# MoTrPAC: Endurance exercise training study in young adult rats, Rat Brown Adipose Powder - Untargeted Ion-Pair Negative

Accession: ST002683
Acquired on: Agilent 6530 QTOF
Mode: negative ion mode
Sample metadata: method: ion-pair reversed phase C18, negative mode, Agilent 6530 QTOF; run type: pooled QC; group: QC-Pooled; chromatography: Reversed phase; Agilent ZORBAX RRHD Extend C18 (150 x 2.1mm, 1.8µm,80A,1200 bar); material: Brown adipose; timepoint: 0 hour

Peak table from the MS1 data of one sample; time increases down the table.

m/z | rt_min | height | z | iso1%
562.979 | 0.24 | 2.1e3 | - | -
616.919 | 0.28 | 2.6e3 | - | -
578.932 | 0.29 | 2.1e3 | - | -
540.975 | 0.33 | 2.5e3 | - | -
458.966 | 0.33 | 2.1e3 | - | -
610.904 | 0.34 | 2.5e3 | - | -
524.974 | 0.36 | 2.1e3 | - | -
458.971 | 0.41 | 2.3e3 | - | -
210.923 | 0.44 | 3.0e3 | - | -
368.918 | 0.44 | 2.7e3 | - | -
616.931 | 0.46 | 2.9e3 | - | -
370.919 | 0.49 | 2.4e3 | - | -
562.988 | 0.53 | 2.4e3 | - | -
545.009 | 0.53 | 2.2e3 | - | -
536.916 | 0.58 | 2.3e3 | - | -
494.931 | 0.59 | 2.7e3 | - | -
562.979 | 0.68 | 3.2e3 | - | -
658.938 | 0.68 | 2.2e3 | - | -
382.984 | 0.71 | 2.5e3 | - | -
442.968 | 0.81 | 2.1e3 | - | -
616.923 | 0.82 | 3.6e3 | - | -
458.968 | 0.86 | 2.1e3 | - | -
358.964 | 0.91 | 2.1e3 | - | -
368.922 | 0.92 | 2.7e3 | - | -
428.931 | 0.94 | 2.1e3 | - | -
158.939 | 0.96 | 4.5e3 | - | -
558.963 | 0.99 | 9.1e3 | - | -
400.981 | 0.99 | 8.4e3 | - | -
482.982 | 0.99 | 8.2e3 | - | -
1128.951 | 1.01 | 7.8e3 | - | -
1130.955 | 1.01 | 6.2e3 | - | -
1032.977 | 1.01 | 5.6e3 | 1 | 85
1114.974 | 1.01 | 4.1e3 | - | -
659.995 | 1.06 | 1.0e4 | - | -
772.949 | 1.06 | 1.0e4 | - | -
1034.945 | 1.06 | 9.4e3 | - | -
856.954 | 1.06 | 9.2e3 | - | -
676.965 | 1.06 | 8.8e3 | - | -
1036.943 | 1.06 | 7.6e3 | - | -
921.989 | 1.06 | 7.5e3 | - | -
